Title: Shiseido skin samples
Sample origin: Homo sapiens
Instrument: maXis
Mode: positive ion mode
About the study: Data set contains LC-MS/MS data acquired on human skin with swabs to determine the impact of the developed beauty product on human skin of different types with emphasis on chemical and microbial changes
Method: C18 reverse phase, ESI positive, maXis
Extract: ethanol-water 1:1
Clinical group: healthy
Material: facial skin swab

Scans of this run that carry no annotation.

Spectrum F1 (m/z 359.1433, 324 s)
high [30-100%]: 341.1292 / 359.1407 | mid [10-30%]: 136.9235 / 172.9414 / 190.9524 / 323.1171 / 342.1297 | low [0-10%]: 208.9661 / 253.9162 / 305.1083

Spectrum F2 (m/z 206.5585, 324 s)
high [30-100%]: 105.0332 / 119.0293 / 179.0046 / 188.9767 / 195.0523 / 197.0110 / 201.9920 / 204.0595 | mid [10-30%]: 106.0352 / 166.9512

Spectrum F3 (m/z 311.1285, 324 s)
high [30-100%]: 311.1250 | low [0-10%]: 142.9363 / 163.0694 / 254.8786 / 255.8908 / 261.0786 / 274.8866 / 281.1491 / 283.1689 / 285.0635

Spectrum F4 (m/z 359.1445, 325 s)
high [30-100%]: 341.1304 / 359.1412 | mid [10-30%]: 154.9347 / 172.9431 / 190.9537 / 208.9641 / 342.1367 / 343.1270 | low [0-10%]: 136.9192 / 305.1032

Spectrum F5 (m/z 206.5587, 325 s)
high [30-100%]: 105.0356 | mid [10-30%]: 152.9515 / 165.1126 / 170.9604 / 178.9994 / 188.9733 / 196.1105 | low [0-10%]: 197.0053

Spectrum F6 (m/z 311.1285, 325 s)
high [30-100%]: 311.1247 | mid [10-30%]: 142.9365 / 164.1244 / 214.9253 / 241.9468 / 248.1017 / 269.9156 / 291.9127 / 294.9124 / 300.8983

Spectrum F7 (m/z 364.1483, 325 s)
high [30-100%]: 190.9533 / 290.8469 / 341.1357 / 359.1414 | mid [10-30%]: 136.9200 / 172.9428 / 210.8874 / 214.8823 / 345.1258 / 360.1517

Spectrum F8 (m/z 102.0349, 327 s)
high [30-100%]: 79.0197 / 84.9591 / 88.0229 / 97.0309 | mid [10-30%]: 85.0955 | low [0-10%]: 85.0767

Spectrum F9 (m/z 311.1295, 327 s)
high [30-100%]: 142.9380 / 201.0022 / 202.9451 / 220.8747 / 226.0614 / 276.9091 / 290.9348 / 294.9213 / 300.8986 / 301.9044

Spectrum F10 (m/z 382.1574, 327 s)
high [30-100%]: 136.9268 / 154.9305 / 172.9505 / 208.9630 / 341.1349 / 359.1435 / 364.1424 / 377.1663 / 380.2762 / 382.1542

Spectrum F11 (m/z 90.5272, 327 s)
high [30-100%]: 88.0256 | mid [10-30%]: 79.0176 / 90.5248

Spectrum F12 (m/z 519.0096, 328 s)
high [30-100%]: 321.9312 / 498.4906 / 507.4920 | mid [10-30%]: 145.0509 / 180.1018 / 319.1638 / 356.1504 / 386.4718 / 452.4915 / 507.9882

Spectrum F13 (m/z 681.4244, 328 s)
high [30-100%]: 392.3603 / 678.9099 / 681.4167 | mid [10-30%]: 220.1402 / 310.9115 / 382.8576 / 447.8070 / 488.8191 / 557.4042 / 599.0059

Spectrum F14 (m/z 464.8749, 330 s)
high [30-100%]: 351.3836 / 392.8184 / 410.8467 / 446.8519 / 446.8759 / 461.9422 | mid [10-30%]: 157.0957 / 310.8828 / 361.8659 / 368.8875

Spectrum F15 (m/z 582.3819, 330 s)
high [30-100%]: 133.0856 / 259.0909 / 293.1833 / 303.1329 / 305.8397 / 313.8690 / 331.1705 / 412.8375 / 467.8244 / 516.5961

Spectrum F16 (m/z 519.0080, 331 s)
high [30-100%]: 95.0099 / 247.9342 / 498.4909 / 507.5028 / 517.3101 | mid [10-30%]: 254.1412 / 484.4669 / 505.9960 / 507.9945 / 516.4956

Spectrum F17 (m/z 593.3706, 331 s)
high [30-100%]: 593.3699 | mid [10-30%]: 411.3312 / 467.4220 / 496.8608 / 551.0981 / 555.7775 / 565.2903 / 566.7797 / 590.8985 / 591.3862

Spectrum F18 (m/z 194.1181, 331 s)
high [30-100%]: 158.9768 / 172.9664 / 174.9766 / 176.9871 / 194.1148 | mid [10-30%]: 137.1366 / 140.9533 / 175.9746 / 177.0291 / 188.0401

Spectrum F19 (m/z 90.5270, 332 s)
high [30-100%]: 79.0116 / 80.6547 / 88.0237

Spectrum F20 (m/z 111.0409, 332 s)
high [30-100%]: 79.0180 / 88.0229 | mid [10-30%]: 96.0075 / 97.0280 / 99.0153 / 108.0202 / 109.0384

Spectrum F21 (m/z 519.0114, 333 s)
high [30-100%]: 498.5040 / 507.4998 / 508.0024 / 509.9197 | mid [10-30%]: 191.1264 / 306.1851 / 340.9392 / 452.8345 / 457.7885 / 498.9853

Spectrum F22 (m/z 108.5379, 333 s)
high [30-100%]: 88.0231 / 90.5273 | mid [10-30%]: 88.5250 / 89.2598 / 97.5271 / 108.5385 | low [0-10%]: 100.0276

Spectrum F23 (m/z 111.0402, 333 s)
high [30-100%]: 88.0216 / 97.0286 | mid [10-30%]: 87.0107 / 99.0166 | low [0-10%]: 79.0174 / 98.8701 / 98.9858

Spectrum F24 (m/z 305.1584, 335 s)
high [30-100%]: 305.1582 | mid [10-30%]: 303.3085 | low [0-10%]: 146.0685 / 169.1435 / 174.8856 / 222.8940 / 252.9037 / 259.1430 / 303.1479 / 303.1953

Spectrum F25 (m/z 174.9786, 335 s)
high [30-100%]: 156.9607 / 174.9756 | mid [10-30%]: 140.9614 / 172.9650

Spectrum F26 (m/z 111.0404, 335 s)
high [30-100%]: 88.0236 / 97.0290 / 100.0309 / 111.0372 | mid [10-30%]: 79.0191 / 88.0648

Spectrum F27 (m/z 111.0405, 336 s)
high [30-100%]: 79.0166 / 88.0234 / 97.0292 / 100.0324 | mid [10-30%]: 87.0028 / 91.0280 / 96.0086 / 102.0316 | low [0-10%]: 89.0775 / 97.9336

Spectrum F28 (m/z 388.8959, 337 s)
high [30-100%]: 212.9191 / 311.2711 / 327.8876 / 334.8595 / 350.8700 / 369.8698 / 370.8848 / 386.8806 / 387.2643 / 388.8960

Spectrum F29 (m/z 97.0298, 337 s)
high [30-100%]: 79.0033

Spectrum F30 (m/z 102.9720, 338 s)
high [30-100%]: 84.9581 | mid [10-30%]: 102.9686 | low [0-10%]: 85.2570 / 99.6634 / 101.0022
